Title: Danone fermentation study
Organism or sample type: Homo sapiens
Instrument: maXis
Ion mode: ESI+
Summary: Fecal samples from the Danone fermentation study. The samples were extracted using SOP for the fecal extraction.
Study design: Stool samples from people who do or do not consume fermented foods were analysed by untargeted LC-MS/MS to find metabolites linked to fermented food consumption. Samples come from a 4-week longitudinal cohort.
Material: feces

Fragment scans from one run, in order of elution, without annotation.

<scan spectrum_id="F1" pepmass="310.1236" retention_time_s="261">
<mz>82.9859 100.0195 116.0142 118.0301 119.0313 123.0689 139.0503 159.1106 166.9553 167.9567 179.9926 184.9624 197.1519 198.0001 212.9473 214.9685 218.1155 223.0152 246.1453 254.0597 257.1513 263.1780 275.1992 279.0765 283.0251 285.0648 291.1970 293.1384 293.2111 295.2284 308.1264 308.2257 310.1234</mz>
<intensity>32 662 293 355 26 21 30 21 999 67 24 106 21 59 21 28 21 231 26 214 25 22 63 105 35 31 26 22 60 24 26 22 278</intensity>
</scan>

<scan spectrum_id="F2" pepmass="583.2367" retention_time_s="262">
<mz>85.0588 99.0775 107.0735 117.0684 126.0906 131.0854 143.0855 202.1252 203.1040 271.9874 303.1603 305.1924 310.1277 332.1073 334.9976 343.1582 365.2276 403.1771 409.1923 425.2092 440.3106 449.2934 450.2956 463.1909 464.1909 465.1920 505.0437 523.2114 524.2183 545.3138 547.3366 580.3502 581.2880 581.3348 581.3751 583.2413</mz>
<intensity>32 31 54 45 36 32 96 32 33 34 47 40 46 58 42 37 76 85 35 54 33 37 55 100 58 45 34 193 105 36 37 97 61 64 55 999</intensity>
</scan>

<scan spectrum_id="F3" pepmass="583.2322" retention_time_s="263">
<mz>95.0464 104.0685 134.0723 143.0841 157.1030 159.1163 160.1151 165.0893 199.1362 201.1264 202.1560 215.1234 221.1359 297.1230 297.2279 302.1537 340.1108 342.1659 343.1524 353.1723 403.1660 412.3214 443.1837 452.2689 463.1866 463.2137 464.1841 465.2023 523.2132 524.2268 580.3484 580.4104 581.2366 581.2908 581.3502 583.2377</mz>
<intensity>60 46 59 93 45 81 45 45 50 229 65 46 49 75 46 53 47 53 86 47 110 53 46 46 107 75 68 88 329 75 89 71 79 81 127 999</intensity>
</scan>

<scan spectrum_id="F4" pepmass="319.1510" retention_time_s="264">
<mz>79.0522 100.1118 116.0555 121.1007 129.0508 133.1034 135.0811 143.1089 150.0724 156.1395 156.9878 161.0950 167.0684 169.0024 171.1158 179.1365 182.0718 197.1117 198.1330 199.1418 213.0248 217.0237 219.1151 232.9874 235.1296 237.1357 261.1097 272.1908 280.1594 282.1631 283.1007 288.1968 296.1546 300.6931 317.1814 319.1532</mz>
<intensity>68 85 77 88 88 57 79 90 99 88 66 79 63 82 66 57 68 126 77 66 123 60 60 112 63 63 60 71 74 68 63 66 123 71 88 999</intensity>
</scan>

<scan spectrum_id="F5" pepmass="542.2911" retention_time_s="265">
<mz>81.0402 97.0628 136.1192 148.0236 148.0813 162.1115 185.9504 190.0990 197.0197 199.0813 233.0819 255.1537 277.2179 291.1833 299.1230 311.2047 331.1924 334.0992 337.1039 373.2693 377.2594 390.3206 396.6711 402.2091 420.2256 443.2396 446.7584 459.1880 480.1907 483.2192 484.2269 485.1970 491.2981 507.4860 539.3149 540.2996</mz>
<intensity>66 69 94 74 56 999 68 78 76 58 81 63 71 61 66 78 58 89 116 71 109 61 59 68 78 74 58 59 56 79 61 79 63 83 150 130</intensity>
</scan>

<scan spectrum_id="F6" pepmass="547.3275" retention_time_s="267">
<mz>197.1058 211.1215 225.1385 227.1185 227.1520 240.1291 243.1518 254.1367 255.1485 256.1523 257.1647 271.1452 320.1667 334.1910 335.1955 337.1031 338.1075 348.2104 349.2059 362.2217 363.2267 404.2351 420.2274 422.1164 422.2440 423.2458 424.2488 545.3087 545.3404 547.3292</mz>
<intensity>62 33 20 22 21 23 20 23 457 147 22 66 24 43 50 200 58 22 34 46 25 23 23 29 995 274 43 26 26 999</intensity>
</scan>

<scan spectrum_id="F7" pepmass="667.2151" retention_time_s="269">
<mz>157.1017 276.1652 287.1805 336.9385 337.1033 338.1051 346.7179 353.0995 353.2248 354.1017 355.0722 397.2584 518.7235 664.3884 665.2570 665.2998</mz>
<intensity>22 24 25 21 567 95 25 999 44 220 23 20 24 27 22 36</intensity>
</scan>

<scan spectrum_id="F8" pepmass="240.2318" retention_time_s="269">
<mz>81.0674 83.0860 105.0330 106.0370 111.0794 117.0669 117.0918 123.1163 152.1056 163.0749 164.0778 165.0826 183.0328 195.1151 212.9856 217.1169 224.1645 226.0491 232.1299 234.9599 240.2327</mz>
<intensity>32 25 248 39 28 30 33 29 36 999 53 24 21 35 22 22 27 25 22 31 558</intensity>
</scan>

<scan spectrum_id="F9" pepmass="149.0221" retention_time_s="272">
<mz>77.0375 105.0331 106.0355 107.1336 119.0620 121.0288 130.0823 149.0222</mz>
<intensity>7 118 6 10 8 110 8 999</intensity>
</scan>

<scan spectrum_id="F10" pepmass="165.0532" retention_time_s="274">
<mz>84.9569 100.9899 106.0340 119.9776 120.0480 121.0272 129.0552 138.1280 147.0806 151.0666 152.0813 153.0056 157.0316 163.0717 165.0540</mz>
<intensity>44 44 121 52 52 468 68 66 54 78 52 52 38 50 999</intensity>
</scan>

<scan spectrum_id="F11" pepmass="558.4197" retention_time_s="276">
<mz>93.0712 109.0999 115.0778 117.0903 122.1161 157.0943 160.0761 164.0641 172.9508 175.1352 186.1219 192.0701 211.1304 233.1745 235.1374 267.1230 291.2238 319.0653 321.1371 337.1046 338.1092 345.1357 349.1683 364.9932 396.1877 441.3225 449.2551 511.7076 541.3901 542.3767 555.3273 555.3643 556.2789 556.3293 556.4064 558.4274</mz>
<intensity>173 318 191 624 185 191 173 173 191 803 347 179 173 647 173 214 208 202 202 999 318 202 167 185 185 185 179 191 681 179 421 381 196 335 173 953</intensity>
</scan>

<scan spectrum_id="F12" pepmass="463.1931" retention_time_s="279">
<mz>102.0738 129.0673 130.8660 145.1014 159.1126 184.0721 185.1305 193.1332 197.0037 201.1609 213.1638 248.0809 261.1106 277.1294 294.1988 309.2549 310.2585 337.2475 338.2588 342.6929 347.1052 355.1777 355.2484 356.2666 362.2711 373.2040 373.2799 374.2835 426.2912 429.2694 447.3068 448.3081 460.3014 461.2542 461.3017 463.1935</mz>
<intensity>24 39 23 42 33 25 39 25 25 25 36 24 31 24 25 81 40 35 27 24 91 26 47 34 25 23 167 43 29 32 181 35 73 39 90 999</intensity>
</scan>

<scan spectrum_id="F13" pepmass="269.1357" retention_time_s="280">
<mz>81.0648 111.0448 113.1008 119.0822 125.1100 131.0514 133.0184 137.0995 138.9995 139.0775 149.1401 155.0151 155.0351 155.0714 157.1034 163.1106 165.1608 169.0537 175.0898 209.0415 213.1668 215.1852 219.0980 225.0892 229.8973 237.0309 241.2195 242.1597 246.1185 250.1468 250.1822 251.1935 253.1093 257.1129 263.0769 269.1372</mz>
<intensity>42 30 37 35 44 65 42 46 53 53 48 41 44 41 35 57 46 65 39 32 42 50 57 46 37 37 37 87 39 35 30 35 39 51 34 999</intensity>
</scan>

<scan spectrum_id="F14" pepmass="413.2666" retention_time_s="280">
<mz>99.0811 121.0982 135.1153 137.9820 139.0337 143.0851 143.1084 149.0583 149.0905 160.1164 161.1346 176.1204 192.1109 201.1598 207.1124 209.1177 216.0934 218.1651 227.1421 245.1405 257.0862 269.2253 279.2329 296.1685 301.1776 332.1836 343.2235 364.1102 376.2579 377.2339 379.2480 403.7536 405.1531 411.1502 411.2513 413.2635</mz>
<intensity>55 44 41 39 42 39 49 163 44 42 77 61 72 52 55 78 41 55 44 74 41 56 52 39 47 42 53 45 52 50 56 41 49 163 77 999</intensity>
</scan>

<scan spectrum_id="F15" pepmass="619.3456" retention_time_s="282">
<mz>81.0689 127.0849 131.0831 146.1153 163.0625 167.0708 173.0903 177.0534 180.0975 184.0826 202.0860 216.1337 227.1341 227.9218 247.1614 286.0994 296.0900 302.2354 307.1910 315.1678 316.1782 317.1344 327.1713 343.6628 365.1447 375.2123 384.0701 389.2184 437.1615 468.0400 514.3928 599.3809 601.3690 617.3438 617.3759 619.3508</mz>
<intensity>69 69 67 65 71 63 63 73 142 85 623 71 67 63 81 77 102 104 83 732 146 63 169 65 73 94 73 75 65 75 90 67 77 117 140 999</intensity>
</scan>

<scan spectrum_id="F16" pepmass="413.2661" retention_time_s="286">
<mz>81.0683 90.9786 95.0830 119.0814 121.0991 133.0651 149.0614 164.0732 169.1022 183.1163 183.1445 207.1877 225.0513 229.0143 239.0922 251.1814 255.2055 260.0927 260.1512 266.1909 268.9310 279.2339 281.2285 299.1020 330.1997 337.2522 355.2700 359.2907 368.3192 393.2167 396.2712 405.6883 411.1497 411.2144 411.2675 413.2672</mz>
<intensity>37 29 22 34 38 25 55 19 20 22 22 22 20 25 18 43 19 19 30 24 19 20 18 19 26 31 22 29 64 26 19 25 33 18 116 999</intensity>
</scan>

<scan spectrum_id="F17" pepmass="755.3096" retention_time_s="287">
<mz>145.1019 147.0794 168.0838 169.1014 180.1042 181.0975 195.1169 210.1273 211.1084 211.1506 253.1638 291.1714 303.1638 315.1662 335.0907 337.1024 337.2332 350.9121 359.2078 365.1365 411.2713 443.2975 451.2302 455.2077 456.2024 467.2202 485.2386 494.2680 515.2239 575.2357 576.2493 635.2696 636.2692 695.2882 696.2963 755.3132</mz>
<intensity>34 54 34 36 41 43 81 41 34 51 73 41 41 36 40 48 68 38 34 121 45 39 42 35 45 48 33 44 87 75 33 145 101 274 101 999</intensity>
</scan>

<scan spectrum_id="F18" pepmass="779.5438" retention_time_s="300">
<mz>145.1009 147.1163 197.1314 199.1478 211.1481 213.1625 307.2422 309.2572 325.2530 326.2554 335.2369 337.2511 353.2472 354.2508 355.2621 371.2578 372.2612 373.2708 374.2749 389.2681 390.2719 391.2834 392.2867</mz>
<intensity>39 88 21 40 23 36 58 58 410 117 55 23 170 45 74 999 271 114 25 903 235 209 51</intensity>
</scan>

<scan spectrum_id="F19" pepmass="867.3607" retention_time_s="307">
<mz>117.0661 157.1119 184.0765 187.1075 195.1122 206.1116 221.1261 242.1677 271.0991 290.1367 305.1910 312.1456 338.1867 347.2178 351.7369 361.7428 366.2077 371.2613 426.2350 437.1932 488.0924 499.7383 513.3112 516.2443 522.2874 553.3015 563.4481 622.3358 654.7114 679.0738 747.3369 779.6688 807.2776 807.3486 808.3497 867.3643</mz>
<intensity>50 53 46 57 46 47 73 54 47 59 93 50 62 53 65 50 63 76 59 78 50 63 46 46 60 94 66 48 50 48 141 47 48 191 57 999</intensity>
</scan>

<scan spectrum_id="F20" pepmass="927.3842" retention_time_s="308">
<mz>137.0948 143.0864 193.1092 211.1110 219.1126 247.1449 305.1908 321.9278 365.2130 366.2141 425.2311 433.9429 507.2304 508.2360 567.2674 627.2762 628.2911 678.9783 687.2897 688.3016 747.3162 748.3157 790.0092 790.9896 807.3486 808.3500 846.3738 867.3667 868.3546 868.3772 869.3682 922.0189 923.0146 923.4249 924.0200 927.3837</mz>
<intensity>26 29 23 22 22 24 65 22 33 23 54 24 33 43 32 52 26 42 26 30 37 24 27 39 74 32 26 206 53 52 32 37 210 26 107 999</intensity>
</scan>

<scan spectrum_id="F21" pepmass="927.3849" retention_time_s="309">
<mz>119.0855 129.0704 137.0946 159.1182 161.0949 173.0994 207.1188 250.9111 305.1921 323.1994 365.2076 421.1576 425.2291 507.2353 561.3226 565.9651 566.9561 567.2590 611.3218 627.2678 678.9878 687.3102 747.3088 749.3270 789.9960 791.9954 807.3351 808.3403 867.3648 868.3624 869.3745 923.0163 923.4296 924.0177 925.0072 927.3865</mz>
<intensity>27 36 23 23 25 23 24 28 76 23 27 24 32 45 23 37 28 62 27 45 43 22 76 26 26 23 80 33 178 81 31 367 41 148 43 999</intensity>
</scan>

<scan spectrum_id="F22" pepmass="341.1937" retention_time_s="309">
<mz>105.0087 105.0324 109.0538 143.1058 162.9987 163.0750 164.0774 170.0862 173.0949 173.1307 174.1926 177.0193 180.1700 193.1180 198.0999 208.1769 215.0287 216.0847 219.1204 225.0428 228.9796 238.2147 245.0649 247.1996 271.2031 273.9053 275.2289 277.1670 279.2268 281.0944 310.9551 324.1878 339.1074 339.1539 339.2484 341.1923</mz>
<intensity>61 409 32 34 42 906 40 59 30 34 83 29 40 30 34 35 48 43 46 38 30 61 38 30 62 50 34 34 45 64 37 45 272 42 184 999</intensity>
</scan>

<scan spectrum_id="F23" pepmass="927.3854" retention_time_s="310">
<mz>117.0732 133.0654 143.0831 145.0998 165.0675 167.0850 169.1155 170.1043 195.0968 211.1103 247.9230 248.9162 251.1322 305.1857 425.2267 453.9404 507.2326 517.3574 538.2969 627.2799 628.2800 678.9720 687.3066 688.3226 747.3181 790.0459 807.3363 808.3358 867.3627 868.3637 869.3771 923.0140 923.4163 923.4601 924.0127 927.3847</mz>
<intensity>34 24 40 27 40 47 28 38 24 29 30 24 23 60 31 30 28 26 25 27 57 45 35 28 37 30 59 38 230 119 48 440 31 36 127 999</intensity>
</scan>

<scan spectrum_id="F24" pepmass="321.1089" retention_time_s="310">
<mz>81.0664 83.0862 89.0187 97.0626 98.0638 99.1037 113.0556 121.1029 123.0417 133.0973 143.0674 145.0834 159.1120 161.0583 164.1374 173.0848 177.0065 179.0110 197.0056 199.1260 205.1591 207.1072 225.0473 241.1949 247.1526 248.1614 255.1317 275.2469 301.2076 301.2986 303.2062 305.2073 306.3760 319.1764 319.3021 321.1105</mz>
<intensity>77 67 75 67 56 85 69 59 91 101 146 128 85 69 69 205 80 53 67 80 56 99 67 64 136 56 61 67 91 88 75 101 80 72 314 999</intensity>
</scan>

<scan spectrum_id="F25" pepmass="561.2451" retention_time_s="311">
<mz>102.0663 149.0641 187.0502 189.0769 193.1197 195.1064 240.2697 243.1122 249.0608 253.1463 261.1125 263.1628 267.0620 275.8346 286.1437 288.9388 289.1808 295.0902 321.1129 331.1621 335.2124 347.2206 355.2051 381.0713 406.2391 441.1967 443.5399 501.2195 502.2131 514.2474 548.4288 550.1490 558.3262 558.3680 559.3345 561.2482</mz>
<intensity>55 62 171 63 77 65 69 90 56 56 72 58 56 62 63 70 60 62 139 62 69 62 74 62 56 213 63 157 146 70 63 56 58 90 137 999</intensity>
</scan>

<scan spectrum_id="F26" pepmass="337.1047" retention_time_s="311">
<mz>335.2192 337.1037</mz>
<intensity>445 999</intensity>
</scan>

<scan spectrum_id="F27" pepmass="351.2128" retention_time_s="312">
<mz>89.0593 99.0834 122.0969 123.0402 123.1142 141.0641 145.0991 149.0799 152.1010 163.0757 164.9929 167.1049 169.0141 171.1021 174.1399 181.1203 189.1530 194.1019 198.0135 217.0637 221.1224 227.1138 232.0965 241.1344 242.2116 243.2125 260.1312 266.8902 274.0961 274.2111 317.1371 323.1845 328.8150 349.1047 349.2771 351.2104</mz>
<intensity>84 90 62 81 67 79 93 79 62 76 101 70 84 73 76 81 76 73 76 79 65 90 67 76 67 62 70 84 95 67 62 62 62 62 98 999</intensity>
</scan>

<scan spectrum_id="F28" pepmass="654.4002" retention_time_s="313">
<mz>117.0863 134.0605 135.0766 152.0695 223.1685 233.1764 253.1706 313.2740 335.2253 337.0575 337.1041 338.1078 339.2534 341.1813 485.3231 637.4041 654.4005</mz>
<intensity>24 329 21 332 34 21 21 21 31 28 999 259 38 24 25 22 288</intensity>
</scan>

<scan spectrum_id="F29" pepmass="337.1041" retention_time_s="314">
<mz>335.2188 337.1040</mz>
<intensity>195 999</intensity>
</scan>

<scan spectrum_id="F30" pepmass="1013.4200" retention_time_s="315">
<mz>117.0732 121.0688 133.1014 155.0841 167.0835 273.1651 285.0671 311.1243 317.1789 357.2786 369.1894 371.2096 391.1633 391.2293 451.0405 451.2499 452.2469 469.0468 593.2645 618.3345 619.2162 620.2297 653.2826 654.3177 703.4207 713.3233 744.4822 773.3345 833.3708 893.3758 894.3638 953.3931 954.4045 1009.4508 1010.4756 1013.4269</mz>
<intensity>53 32 30 30 27 43 27 108 25 25 30 32 27 30 26 68 33 44 48 46 99 72 51 28 45 57 35 51 44 45 36 151 103 36 30 999</intensity>
</scan>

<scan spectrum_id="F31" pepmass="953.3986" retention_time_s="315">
<mz>141.0699 161.0997 183.1003 193.1010 209.1360 211.0650 229.0525 282.1308 290.1817 344.9249 368.2373 391.2258 409.2592 417.1749 437.2060 522.2938 560.4340 562.2972 637.2107 639.3580 642.3469 691.4316 695.1511 700.2709 713.3043 791.9644 833.3480 872.3989 893.3763 893.4347 894.3872 895.3882 923.4221 932.7858 950.5417 953.4069</mz>
<intensity>85 45 42 47 50 43 42 45 43 45 45 115 45 43 50 64 52 52 75 49 43 52 52 61 54 43 85 47 152 46 53 64 62 43 54 999</intensity>
</scan>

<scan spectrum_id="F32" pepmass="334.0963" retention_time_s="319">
<mz>105.0325 149.0590 150.0623 197.0119 215.0212 334.0963</mz>
<intensity>114 999 135 28 32 230</intensity>
</scan>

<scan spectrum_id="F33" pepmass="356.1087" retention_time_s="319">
<mz>81.0675 105.0322 119.0808 135.1137 149.0584 149.1293 150.0604 153.0911 161.1325 163.0257 179.0030 195.1411 197.0119 201.1647 208.0579 211.1469 215.0224 215.1792 217.0638 247.1711 311.0842 319.2420 321.2545 337.2520 339.2743 356.1085</mz>
<intensity>28 163 25 31 999 23 34 20 73 25 24 34 54 20 26 26 31 28 67 53 37 21 21 43 24 365</intensity>
</scan>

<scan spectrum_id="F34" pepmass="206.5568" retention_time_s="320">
<mz>83.0584 84.0641 105.0330 125.0580 136.9610 147.1149 160.9792 160.9937 165.1151 165.9921 166.0982 168.9861 178.9966 179.0880 180.0035 194.9783 195.0017 195.0438 196.9759 197.0063 198.0150 198.9877 203.9548</mz>
<intensity>43 47 999 52 43 47 45 63 108 33 47 68 248 61 38 38 63 63 38 122 111 40 28</intensity>
</scan>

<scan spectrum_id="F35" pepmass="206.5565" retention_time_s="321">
<mz>105.0311 106.0367 120.0854 123.0402 148.0916 150.9854 154.9775 160.9925 165.1157 165.8779 168.9952 169.9943 179.0060 182.0077 195.0042 195.0466 196.0487 197.0072 198.0145 201.9327 201.9775 204.0496</mz>
<intensity>999 107 37 46 42 87 35 52 243 35 48 46 55 50 55 225 61 280 61 37 63 57</intensity>
</scan>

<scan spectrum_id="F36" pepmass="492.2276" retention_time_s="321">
<mz>105.0316 149.0588 150.0585 160.9883 179.0009 197.0121 215.0216 285.0640 334.0958 335.0993 336.0954 371.0798 389.0846 475.1030 476.1090</mz>
<intensity>80 182 22 31 39 53 45 27 999 118 37 21 25 79 21</intensity>
</scan>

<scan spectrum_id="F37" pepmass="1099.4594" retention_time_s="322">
<mz>157.1006 181.0928 195.1049 201.1150 217.0998 246.1177 247.1517 265.1537 273.1647 357.2187 417.2361 419.2509 477.2589 478.2647 559.2679 619.2734 667.3929 740.3373 799.3423 800.3566 859.3783 899.1819 919.3897 979.4102 980.4247 981.4412 1037.7192 1039.3698 1039.4395 1040.4531 1041.4369 1045.9500 1095.5199 1096.4491 1097.6084 1099.4586</mz>
<intensity>21 17 25 19 24 26 20 19 23 29 25 20 40 41 20 28 30 32 50 28 32 18 70 61 59 31 19 32 96 79 19 18 32 19 22 999</intensity>
</scan>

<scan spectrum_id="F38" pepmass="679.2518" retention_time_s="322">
<mz>337.1044 338.1066 363.1287 365.1363 366.1382 677.4413</mz>
<intensity>561 116 36 999 161 33</intensity>
</scan>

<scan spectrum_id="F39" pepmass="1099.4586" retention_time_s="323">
<mz>115.0578 133.1015 143.0823 178.0724 181.1005 209.1420 219.1168 221.1316 235.1346 299.1814 301.1372 311.1592 357.2139 359.2030 391.0885 417.2481 478.2562 559.2647 597.3041 679.3084 739.3285 799.3489 800.3560 859.3868 860.3606 919.3812 920.3942 979.4088 980.4068 1025.1888 1039.3538 1039.4373 1040.4415 1080.1222 1095.5143 1099.4589</mz>
<intensity>16 16 21 16 21 18 28 25 17 17 18 17 16 22 19 18 16 16 27 27 18 22 27 16 18 39 26 49 33 17 22 96 31 18 28 999</intensity>
</scan>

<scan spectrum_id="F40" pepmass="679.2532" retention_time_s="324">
<mz>337.1039 338.1077 363.1181 363.2183 365.1352 366.1025 366.1387 367.1312 677.3639 677.4425</mz>
<intensity>673 97 30 27 999 29 333 21 28 39</intensity>
</scan>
